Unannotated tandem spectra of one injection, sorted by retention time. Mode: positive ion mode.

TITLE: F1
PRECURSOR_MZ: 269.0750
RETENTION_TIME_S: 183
mz,RelativeIntensity
107.0256,100
130.0282,64
177.0215,60
121.0228,54
195.0330,50
116.0302,35
103.0540,30
105.0693,27
98.0201,21
112.0179,15
159.0112,12
139.0343,11
108.0337,11
241.0404,11

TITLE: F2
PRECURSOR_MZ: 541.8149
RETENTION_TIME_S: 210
mz,RelativeIntensity
244.1290,100
147.0777,46
216.0999,17
216.1334,15
530.2922,13
227.1039,11
129.1024,10
512.2883,9
245.1317,9
336.0760,7
169.1356,7
303.1287,6
280.0480,6
485.2749,5

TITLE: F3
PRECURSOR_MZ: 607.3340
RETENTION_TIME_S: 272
mz,RelativeIntensity
230.1133,100
337.2234,28
213.1610,22
136.0751,18
185.1648,16
213.0867,15
245.1283,15
183.1487,14
365.2166,14
231.1175,14
217.1322,13
594.3303,10
133.0615,9
399.2049,9

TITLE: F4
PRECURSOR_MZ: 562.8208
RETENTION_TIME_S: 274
mz,RelativeIntensity
245.1139,100
171.1489,47
199.1450,39
342.1807,36
455.2645,25
120.0809,17
427.2716,14
246.1199,11
217.1321,10
472.2893,10
70.0664,9
358.2136,9
456.2714,9
195.1123,8

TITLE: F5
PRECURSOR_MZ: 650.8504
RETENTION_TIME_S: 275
mz,RelativeIntensity
230.1140,100
201.1231,41
300.1914,28
337.2237,25
173.1299,24
365.2186,21
183.1481,14
594.3245,14
231.1158,12
155.0822,11
252.1335,10
133.0590,9
301.1976,9
70.0651,8

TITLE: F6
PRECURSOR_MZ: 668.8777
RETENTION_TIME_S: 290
mz,RelativeIntensity
622.0284,100
245.1134,34
623.0281,14

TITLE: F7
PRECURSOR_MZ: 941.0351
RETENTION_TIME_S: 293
mz,RelativeIntensity
941.0358,100
292.1295,95
421.1725,75
136.0753,49
441.3074,30
181.0973,26
730.3758,24
730.9532,21
731.4528,20
825.9527,19
826.4558,18
231.1704,17
211.1438,17
293.1319,16

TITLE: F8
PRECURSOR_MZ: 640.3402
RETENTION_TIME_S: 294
mz,RelativeIntensity
136.0753,100
181.0965,32
292.1317,16
169.1325,10
258.1061,9
275.1028,8
147.0444,7
119.0495,7
421.1757,7
137.0810,6
264.1328,5
197.1297,5
247.1112,5
525.9252,4

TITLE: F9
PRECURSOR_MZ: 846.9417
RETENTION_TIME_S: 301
mz,RelativeIntensity
245.1143,100
246.1153,16
489.2346,16
217.1355,15
560.2741,11
216.1022,7
697.3717,5
638.3463,5

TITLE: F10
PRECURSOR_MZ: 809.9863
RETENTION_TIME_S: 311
mz,RelativeIntensity
473.2765,100
474.2801,27
376.2220,16
751.4430,9
120.0801,8
217.1334,7
573.3565,7
475.2786,7
752.4413,6
360.1925,6
211.1449,6
245.1262,5
572.3598,5
296.1968,5

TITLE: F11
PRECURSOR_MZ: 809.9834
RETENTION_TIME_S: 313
mz,RelativeIntensity
473.2759,100
474.2775,25
376.2262,17
475.2830,9
751.4295,9
245.1293,7
638.3535,7
120.0793,6
217.1283,6
279.1762,5
342.1822,5
296.1808,5
308.1897,5
360.1869,5

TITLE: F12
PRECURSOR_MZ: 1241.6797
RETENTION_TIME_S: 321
mz,RelativeIntensity
864.4493,100
1131.5728,91
441.3073,90
1151.6976,89
730.9528,89
864.9517,85
649.3227,75
807.9083,72
1131.0734,70
920.9915,70
731.4534,67
734.3750,63
649.8221,56
808.4119,55

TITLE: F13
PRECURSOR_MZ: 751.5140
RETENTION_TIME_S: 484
mz,RelativeIntensity
751.5164,100
291.2303,5
247.2092,4

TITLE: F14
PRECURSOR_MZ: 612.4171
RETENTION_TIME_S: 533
mz,RelativeIntensity
612.4155,100

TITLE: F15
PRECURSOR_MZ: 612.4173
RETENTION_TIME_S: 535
mz,RelativeIntensity
612.4127,100
389.2553,6

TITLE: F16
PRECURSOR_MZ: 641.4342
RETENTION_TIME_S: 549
mz,RelativeIntensity
641.4365,100
447.2968,5

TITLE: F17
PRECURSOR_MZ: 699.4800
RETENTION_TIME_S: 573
mz,RelativeIntensity
699.4783,100
603.5308,4
601.5287,4

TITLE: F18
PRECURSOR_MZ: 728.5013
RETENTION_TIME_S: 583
mz,RelativeIntensity
728.4974,100
322.1097,5
621.4465,4
389.2541,4
313.1932,3

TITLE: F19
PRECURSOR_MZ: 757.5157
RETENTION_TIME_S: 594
mz,RelativeIntensity
757.5155,100
184.0739,12
755.4563,9
389.2422,4
186.1265,4
371.2603,4

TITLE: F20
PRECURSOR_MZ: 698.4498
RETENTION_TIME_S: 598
mz,RelativeIntensity
698.4487,100
675.4471,5
675.9744,4

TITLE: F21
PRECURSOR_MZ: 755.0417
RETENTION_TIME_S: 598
mz,RelativeIntensity
447.2911,100
157.1035,78
505.3332,70
175.1344,69

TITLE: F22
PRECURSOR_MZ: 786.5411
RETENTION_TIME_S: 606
mz,RelativeIntensity
786.5385,100
184.0730,24
505.3351,5
679.4630,5
389.2549,4
117.0915,4
563.3829,4
186.1263,3
447.2919,3

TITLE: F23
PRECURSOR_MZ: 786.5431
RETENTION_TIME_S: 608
mz,RelativeIntensity
786.5383,100
184.0740,7
447.2862,3
389.2551,3
505.3365,3
679.4625,3
117.0897,3
563.3813,2
445.2758,2
233.1760,2
157.1186,2
621.4203,2
313.1974,2
186.1203,2

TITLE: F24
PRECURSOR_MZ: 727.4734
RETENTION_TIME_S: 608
mz,RelativeIntensity
727.4714,100
704.4595,5
200.1239,5
87.0422,4

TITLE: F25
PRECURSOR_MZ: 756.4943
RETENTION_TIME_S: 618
mz,RelativeIntensity
756.4924,100
733.4899,7
200.1208,5
475.2891,5
359.2053,3
707.4802,3
87.0433,3

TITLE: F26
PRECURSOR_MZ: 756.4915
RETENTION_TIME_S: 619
mz,RelativeIntensity
756.4930,100
733.4797,6
184.0734,3
87.0427,3
157.1237,3

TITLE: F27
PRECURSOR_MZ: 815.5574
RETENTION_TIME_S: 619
mz,RelativeIntensity
815.5602,100
679.4626,3
447.2903,3
389.2543,3
337.1047,3
505.3350,3
157.1221,3
738.5118,2
563.3735,2
215.1431,2
313.1994,2
175.1307,2
157.1019,2
429.2834,2

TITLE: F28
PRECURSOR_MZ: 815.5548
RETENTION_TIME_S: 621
mz,RelativeIntensity
815.5604,100
505.3325,5
447.2895,4
679.4608,4
563.3806,3
117.0885,3
621.4083,3
175.1315,3
157.0999,2
157.1240,2
389.2444,2
506.3420,2
622.4131,2
737.5021,2

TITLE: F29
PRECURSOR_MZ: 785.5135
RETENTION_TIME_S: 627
mz,RelativeIntensity
785.5120,100
475.2879,8
763.0022,4
591.3755,4
649.4061,4
87.0441,3
762.5094,3
117.0912,3
184.0739,3
533.3358,3

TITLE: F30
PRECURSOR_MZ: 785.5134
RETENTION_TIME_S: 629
mz,RelativeIntensity
785.5142,100
184.0725,6
475.2915,6
87.0441,5
762.5108,4
533.3257,4
649.4222,3
200.1234,3

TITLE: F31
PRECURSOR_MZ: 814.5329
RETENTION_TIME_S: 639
mz,RelativeIntensity
814.5349,100
591.3699,5
765.4954,5
200.1216,4
475.2891,4
359.2047,4
707.4556,4
533.3315,3
791.5239,3
417.2385,3
418.2486,3
792.0240,3
649.4150,2

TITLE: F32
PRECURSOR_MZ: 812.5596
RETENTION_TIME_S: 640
mz,RelativeIntensity
475.2819,100
812.5526,81
87.0444,79
533.3391,76
417.2487,70
591.4000,64

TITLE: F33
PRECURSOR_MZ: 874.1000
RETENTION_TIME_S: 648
mz,RelativeIntensity
874.1046,100
447.2970,5
872.5995,5
737.5003,4
505.3376,3
157.1031,3
738.5037,3
853.5805,3
621.4179,3

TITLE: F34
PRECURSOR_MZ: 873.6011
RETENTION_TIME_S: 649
mz,RelativeIntensity
873.5996,100
621.4201,6
233.1755,4
175.1333,4
447.2884,4
186.1257,3
737.4910,3

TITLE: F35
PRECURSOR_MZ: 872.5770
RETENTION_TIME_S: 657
mz,RelativeIntensity
872.5751,100
591.3690,5
533.3246,5
475.2900,4
417.2408,4
707.4584,4
649.4118,3
87.0458,3
870.6021,3
870.0959,3
157.1233,2
765.4948,2
823.5377,2
531.3177,2

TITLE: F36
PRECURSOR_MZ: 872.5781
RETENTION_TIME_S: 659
mz,RelativeIntensity
872.5773,100
765.4907,6
200.1206,5
417.2540,5
475.2869,5
707.4505,4
87.0451,4
649.4128,4
870.1106,3
870.6058,3
591.3716,3
592.3713,3
533.3298,2

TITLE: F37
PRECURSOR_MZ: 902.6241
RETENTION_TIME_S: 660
mz,RelativeIntensity
902.6217,100
186.1244,7
389.2481,7
679.4559,4
505.3299,4
563.3826,4
603.5212,4
737.4904,4
795.5427,3
117.0908,3
233.1750,3
577.5157,2
506.3356,2
157.1035,2

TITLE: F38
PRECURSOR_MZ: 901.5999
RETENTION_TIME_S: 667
mz,RelativeIntensity
901.5967,100
475.2805,5
899.1270,5
707.4559,4
533.3275,4
200.1192,4
649.4135,4
881.5807,4
899.6156,4
823.5438,4
603.5287,3
824.5443,3
87.0433,3
417.2474,3

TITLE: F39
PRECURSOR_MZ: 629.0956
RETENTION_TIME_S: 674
mz,RelativeIntensity
629.0919,100
438.2865,6
554.3697,6
525.3732,4

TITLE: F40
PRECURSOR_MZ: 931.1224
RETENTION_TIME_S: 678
mz,RelativeIntensity
931.1208,100
603.5317,17
577.5202,14
578.5228,7
604.5427,6
591.3694,5
928.6492,5
475.3002,5
533.3267,5
765.4910,4
707.4564,4
881.5774,3
928.1353,3
649.4119,3

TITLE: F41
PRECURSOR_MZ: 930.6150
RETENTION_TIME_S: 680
mz,RelativeIntensity
930.6202,100
577.5175,15
603.5319,14
604.5414,6
578.5209,5
928.1469,5
533.3128,4
823.5432,4
591.3714,4
707.4520,4
765.4893,4
200.1251,3
605.5489,3
575.5021,3

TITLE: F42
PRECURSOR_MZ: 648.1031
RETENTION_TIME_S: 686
mz,RelativeIntensity
648.1052,100
447.2934,9
409.2616,4
563.3808,4
583.3953,3

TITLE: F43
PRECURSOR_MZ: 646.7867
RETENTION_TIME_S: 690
mz,RelativeIntensity
632.4280,100

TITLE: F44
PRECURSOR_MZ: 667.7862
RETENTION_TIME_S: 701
mz,RelativeIntensity
667.7861,100
621.4144,5

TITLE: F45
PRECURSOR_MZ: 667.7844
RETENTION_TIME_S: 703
mz,RelativeIntensity
667.7872,100
651.4359,5
652.0896,4

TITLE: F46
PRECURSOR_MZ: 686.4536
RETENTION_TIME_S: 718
mz,RelativeIntensity
686.4470,100
671.1091,9
683.4453,8
475.2898,7

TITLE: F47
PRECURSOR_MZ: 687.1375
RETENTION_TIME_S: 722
mz,RelativeIntensity
687.1331,100
685.4421,23
438.2858,7
447.2906,6
351.2217,5
380.2488,5

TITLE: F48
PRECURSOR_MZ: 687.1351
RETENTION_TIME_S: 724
mz,RelativeIntensity
687.1356,100
685.4471,9
409.2684,3

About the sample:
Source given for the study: food metagenome
MS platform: maXis
This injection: method: C18 reverse phase, positive ESI, maXis Impact HD; material: food; extract: ethanol-water
Title: GFOP - Food - Plate1-26;28
Keywords: Food, Global FoodOmics, GFOP, Beverage
